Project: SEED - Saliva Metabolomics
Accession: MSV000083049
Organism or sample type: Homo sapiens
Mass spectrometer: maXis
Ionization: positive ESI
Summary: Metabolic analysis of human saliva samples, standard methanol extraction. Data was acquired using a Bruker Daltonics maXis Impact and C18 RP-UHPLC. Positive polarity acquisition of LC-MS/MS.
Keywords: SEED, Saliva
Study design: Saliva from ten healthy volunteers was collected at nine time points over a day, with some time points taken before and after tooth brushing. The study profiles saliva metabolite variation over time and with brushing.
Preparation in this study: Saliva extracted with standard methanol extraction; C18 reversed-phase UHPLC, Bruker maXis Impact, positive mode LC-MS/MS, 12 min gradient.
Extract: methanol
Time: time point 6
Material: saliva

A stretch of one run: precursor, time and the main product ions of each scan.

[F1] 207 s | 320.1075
strong (>30%): 246.034 248.031
medium (5-30%): 110.072 150.023 167.048 199.041 247.039
weak (<5%): 84.046 132.081 136.076 136.932 149.012

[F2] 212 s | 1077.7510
strong (>30%): 244.128 339.166 354.175 380.229 453.208 582.247 622.324 622.658 623.342 697.273 740.045 740.383 740.715 932.982 933.481 933.985
medium (5-30%): 86.096 226.118 244.090 283.139 311.172 583.251 622.993 679.348 680.245 698.276 741.049 796.347

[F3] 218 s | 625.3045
strong (>30%): 622.026
medium (5-30%): 310.212 540.003 623.030
weak (<5%): 70.066 127.087 155.081 169.133 183.150 197.129 211.143 274.932 279.134 287.946 289.941 311.213 331.957 351.956 381.285 393.968 409.279 413.976 415.970 455.987 475.991 477.986 540.995 558.014

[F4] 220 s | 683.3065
strong (>30%): 120.081 136.075 226.118 267.132 292.130
medium (5-30%): 115.085 129.067 137.079 155.082 166.087 181.095 198.123 235.109 264.137 268.137 270.106 275.104 293.130 313.154 337.151 357.143 389.185 406.210 420.185 517.240 518.240 534.259 645.300

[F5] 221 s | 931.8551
strong (>30%): 70.066 84.044 101.072 126.054 127.087 155.081 167.117 186.087 195.113 211.143 226.118 240.096 245.075 310.213 312.154 415.253 437.241 455.173 501.269 508.279 779.078 779.408 779.743 882.364 882.864 885.369 885.874 886.376

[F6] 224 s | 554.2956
strong (>30%): 70.065 120.081 181.116 195.113 279.134 376.184 389.216
medium (5-30%): 98.063 110.071 121.083 126.054 167.118 219.149 220.152 244.137 264.172 280.137 292.164 361.222 377.187 390.218 439.233 458.276 459.282 473.236 486.267 487.270 538.304

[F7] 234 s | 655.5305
strong (>30%): 136.075
medium (5-30%): 110.071 119.048 133.059 137.080 217.132 231.061 247.130 248.085 251.100 258.098 259.105 275.121 375.203 376.184 466.216 466.719 473.228 574.777
weak (<5%): 202.107 249.163 280.136 314.153 383.689 457.203 515.260 555.292 589.275

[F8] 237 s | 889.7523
strong (>30%): 244.129
medium (5-30%): 70.065 130.050 136.075 147.076 199.106 211.142 226.117 227.103 233.128 245.130 261.122 278.151 355.162 389.180 390.187 486.234 565.293 614.289 632.305 728.358 857.412 886.361
weak (<5%): 183.151 374.206 586.291 615.297 777.345

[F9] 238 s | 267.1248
strong (>30%): 168.057
medium (5-30%): 110.072 115.055 116.061 129.099 131.001 133.087 136.076 149.012 151.029 153.030 170.054 176.118 211.061

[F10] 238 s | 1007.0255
strong (>30%): 1007.025
medium (5-30%): 136.076 585.298 1005.468
weak (<5%): 133.060 135.003 183.151 226.118 227.105 263.139 268.138 270.977 310.140 323.174 389.180 488.250 533.306 538.612 586.306 658.363 875.466 875.962 876.448 879.418 975.696 1004.767 1005.089 1005.207

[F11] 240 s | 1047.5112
strong (>30%): 244.129
medium (5-30%): 147.076 226.118 227.106 233.128 245.132 278.149 355.160 389.181 614.288 632.303 857.406
weak (<5%): 130.050 136.076 211.144 261.123 354.174 372.188 374.208 390.185 486.232 565.298 633.301 680.326 680.828 728.358 778.882 858.410

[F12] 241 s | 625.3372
strong (>30%): 622.025
medium (5-30%): 540.004 623.029
weak (<5%): 70.067 116.070 120.080 126.055 136.075 195.114 226.118 233.130 324.206 331.952 338.200 351.958 386.727 389.216 393.968 413.978 415.970 438.235 455.992 457.971 475.991 477.986 535.287 541.010 558.015

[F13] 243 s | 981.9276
strong (>30%): 183.149 211.144 219.133 310.211 528.337 529.341 583.231 698.266
medium (5-30%): 86.096 185.164 212.148 213.158 244.091 282.218 318.201 340.150 359.121 423.295 454.188 455.177 541.224 584.239 639.204 640.291 699.257 797.326 798.333 824.376

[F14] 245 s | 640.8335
strong (>30%): 333.062
medium (5-30%): 263.138 334.063
weak (<5%): 70.065 110.071 136.075 212.139 226.120 233.128 264.141 323.172 335.063 462.271 505.309 533.304 585.302 586.305

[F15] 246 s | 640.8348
strong (>30%): 263.138 333.062
medium (5-30%): 70.065 98.061 110.071 136.078 212.140 226.119 233.130 252.136 261.123 264.141 295.176 323.171 324.172 397.211 408.260 434.276 437.254 462.270 505.319 533.306 534.307 585.297 586.307 638.350
weak (<5%): 337.223 436.252

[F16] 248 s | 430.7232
strong (>30%): 110.072 129.101
medium (5-30%): 83.059 84.081 91.053 157.106 166.066 167.094 225.095 231.122

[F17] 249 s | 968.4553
strong (>30%): 136.074 166.087 181.097 226.118 267.133 292.128 355.163 389.180 488.246
medium (5-30%): 211.143 227.105 264.134 265.118 275.101 293.132 337.150 390.182 420.186 460.257 470.226 489.251 517.239 551.279 614.289 645.295 646.291 842.399 953.464

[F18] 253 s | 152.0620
strong (>30%): 152.062
medium (5-30%): 126.049
weak (<5%): 102.046

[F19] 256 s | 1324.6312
strong (>30%): 226.118 265.118 267.134 355.161 389.182 565.296 728.361 778.383 778.886 1074.484 1075.488 1142.059 1142.557
medium (5-30%): 136.075 211.144 227.102 292.128 420.185 430.196 517.238 614.292 645.295 680.324 680.823 729.359 955.461 955.962 1143.059

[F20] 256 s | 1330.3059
strong (>30%): 136.076 226.117 227.102 265.117 267.133 292.126 355.162 389.178 430.193 565.298 680.325 680.827 728.358 778.381 778.882 779.390 955.962 1074.489 1075.487 1142.063 1142.560 1143.068
medium (5-30%): 374.206 558.255 614.292 729.364 914.455 955.462

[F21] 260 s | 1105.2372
strong (>30%): 376.185 473.239 570.291 667.343 861.449 862.452
medium (5-30%): 70.066 167.117 195.113 217.136 264.170 279.133 377.189 474.242 571.292 668.345 714.378 714.880 784.739 785.068 817.760 818.097 818.426 850.443 850.774 875.457 875.958 1105.246

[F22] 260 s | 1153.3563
strong (>30%): 279.133
medium (5-30%): 70.066 195.111 280.137 544.276 835.434 850.435 875.458 875.960 885.468 885.973 982.517 983.016 1079.574 1080.076 1080.578 1081.076
weak (<5%): 126.055 302.152 641.326 662.364 662.866 785.074 818.092 837.444 934.493 941.027 983.519

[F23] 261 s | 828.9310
strong (>30%): 195.112 279.134 302.148 323.172 331.175 376.186 473.239 474.243 570.294 667.344 714.381 714.881 715.383
medium (5-30%): 120.081 126.055 129.102 155.084 212.139 217.133 274.155 292.167 377.188 389.217 573.792 575.300 668.343 679.368 764.404

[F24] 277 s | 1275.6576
strong (>30%): 438.232 535.285 632.337 696.368 697.370 729.389 730.392 1024.522 1121.248 1121.584 1121.918 1122.253 1122.586
medium (5-30%): 126.055 195.112 233.128 536.286 614.328 860.442 860.942 1018.531 1019.532 1025.524 1056.884 1057.215 1057.549 1122.919 1275.650

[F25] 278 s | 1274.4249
strong (>30%): 438.232 535.286 632.339 696.368 729.388 730.392 1121.583 1121.918 1122.253
medium (5-30%): 126.054 195.112 302.150 323.170 536.289 614.326 633.338 697.371 811.408 860.445 860.945 1018.528 1019.534 1024.522 1025.523 1056.883 1057.217 1121.251 1122.584

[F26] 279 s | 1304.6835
strong (>30%): 438.231 535.285 632.339 729.387 730.393
medium (5-30%): 167.117 195.113 302.150 536.290 614.331 633.340 662.357 662.862 702.353 731.398 850.439 851.439 876.455 937.484 937.991 1024.515 1121.583 1121.916 1172.604 1209.637 1301.635 1301.819 1301.921

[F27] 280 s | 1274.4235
strong (>30%): 438.232 535.285 632.337 696.364 729.387 730.392 1121.245 1121.582 1121.913 1122.251
medium (5-30%): 126.055 195.112 274.155 302.149 536.287 614.327 633.337 697.370 860.445 860.944 1018.532 1019.535 1024.522 1025.522 1056.882 1057.214 1057.550 1122.585

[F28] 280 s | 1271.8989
strong (>30%): 438.233 535.285 632.336 696.369 729.389 730.391 1121.583 1121.917
medium (5-30%): 126.055 195.113 233.127 264.170 302.149 420.221 536.288 614.326 633.336 697.371 702.355 810.908 860.946 1018.527 1024.522 1056.885 1057.218 1121.247 1122.248 1122.589

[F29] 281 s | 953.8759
strong (>30%): 120.081 136.076
medium (5-30%): 86.097 91.055 110.071 119.049 121.083 129.066 129.102 137.078 155.081 159.091 201.124 212.103 279.096 297.191 612.780 613.277 718.328 718.834 733.372 774.868 775.372 789.910 790.412
weak (<5%): 187.107 302.096 790.912

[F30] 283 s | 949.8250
strong (>30%): 120.081 136.076
medium (5-30%): 86.097 110.071 119.049 129.103 130.066 137.079 155.081 159.089 199.179 201.124 212.103 227.174 233.092 251.101 263.103 279.098 283.145 297.191 325.187 603.273 612.783 718.330 718.833 774.870 775.374 789.908

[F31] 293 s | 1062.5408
strong (>30%): 86.097 120.080 136.075 207.111 235.106 258.110 313.154 425.236 783.418 783.919 825.462
medium (5-30%): 201.123 242.149 304.130 329.146 371.195 397.243 400.182 458.223 487.215 529.261 645.861 687.298 784.414 818.930 819.440 826.459 849.930

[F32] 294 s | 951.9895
strong (>30%): 120.081 136.075
medium (5-30%): 86.097 91.055 110.070 119.050 129.102 137.079 155.082 159.092 199.180 201.122 212.103 226.118 227.173 230.078 263.102 278.116 284.137 297.191 325.186 733.370 733.882 789.917 790.426
weak (<5%): 187.143 488.249 612.788

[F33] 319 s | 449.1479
strong (>30%): 337.023 393.084
medium (5-30%): 83.050 163.016 338.026 339.030 394.087
weak (<5%): 80.948 181.026 355.027

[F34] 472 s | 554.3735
strong (>30%): 554.368
weak (<5%): 117.093 313.198 389.248 447.285 448.294 505.333 551.631 552.636

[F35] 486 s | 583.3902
strong (>30%): 583.390
medium (5-30%): 389.259 447.295
weak (<5%): 186.123

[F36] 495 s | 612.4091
strong (>30%): 612.410
medium (5-30%): 117.090
weak (<5%): 115.074 200.954 389.253

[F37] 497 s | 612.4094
strong (>30%): 612.411
medium (5-30%): 447.295
weak (<5%): 331.207 371.239 389.251 609.371

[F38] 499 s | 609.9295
strong (>30%): 389.252 505.330

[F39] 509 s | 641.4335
strong (>30%): 641.432
medium (5-30%): 447.291 505.336
weak (<5%): 264.272 331.215 389.245 390.255 506.334 621.428

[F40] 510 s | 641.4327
strong (>30%): 641.433
weak (<5%): 313.194 331.211 389.251 447.289 505.327 563.378

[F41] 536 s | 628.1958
strong (>30%): 223.063 285.011 299.061 355.069 356.071
medium (5-30%): 73.048 149.044 207.031 224.064 225.043 266.999 281.051 282.050 286.009 287.006 297.081 300.062 341.017 357.069 359.028 360.029 371.101 372.102 429.088
weak (<5%): 342.018 358.062 373.094 430.087

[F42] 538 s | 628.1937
strong (>30%): 223.063 285.010 299.063 355.070 356.069
medium (5-30%): 73.046 149.046 167.056 207.033 224.063 225.044 267.000 281.050 282.052 286.010 287.005 300.062 301.060 341.018 357.069 358.065 359.027 360.027 371.099 372.097 429.088 430.092
weak (<5%): 361.029

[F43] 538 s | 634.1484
strong (>30%): 634.146
medium (5-30%): 115.074 224.067 225.065 227.041 283.045 287.007 355.062 356.070 357.072 358.071 362.026 632.630

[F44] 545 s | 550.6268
strong (>30%): 550.627
weak (<5%): 199.168 298.349

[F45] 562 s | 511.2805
strong (>30%): 142.939
medium (5-30%): 144.936 160.949 283.264 509.312
weak (<5%): 149.135 181.080 508.335

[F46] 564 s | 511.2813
strong (>30%): 142.938
medium (5-30%): 144.936 256.263 509.314

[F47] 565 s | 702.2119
strong (>30%): 184.073 223.063 299.062 355.070 356.071 359.028
medium (5-30%): 73.048 149.045 167.055 224.065 225.044 266.999 281.051 285.011 286.012 297.083 300.063 301.060 341.018 342.018 357.067 360.028 361.029 371.102 372.100 429.089 430.089 445.117

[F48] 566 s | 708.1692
strong (>30%): 184.073 708.169
medium (5-30%): 185.076
weak (<5%): 125.000 186.079 223.062 224.063 225.056 285.013 287.007 299.062 300.065 301.059 302.059 355.065 356.068 357.069 358.069 359.066 360.029 361.026 362.026 373.099 432.089 563.537 564.544 705.591 706.587

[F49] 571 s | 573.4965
strong (>30%): 573.497
weak (<5%): 184.888 197.075 264.270

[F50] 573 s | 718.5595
strong (>30%): 184.073 577.519
medium (5-30%): 185.076 282.279 339.286 575.503 576.504 578.521
weak (<5%): 81.071 95.085 97.101 104.109 109.102 123.117 125.001 135.117 137.132 239.236 265.252 280.267 283.281 306.277 308.292 310.314 311.259 313.274 337.272 579.525

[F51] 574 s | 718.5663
strong (>30%): 184.073 575.503 577.517
medium (5-30%): 185.076 282.279 339.289 576.505 578.521 718.572
weak (<5%): 71.087 86.098 95.086 97.102 109.101 125.001 135.117 239.237 263.239 265.258 280.262 283.286 306.280 308.298 310.312 313.272 337.274 340.291 579.534
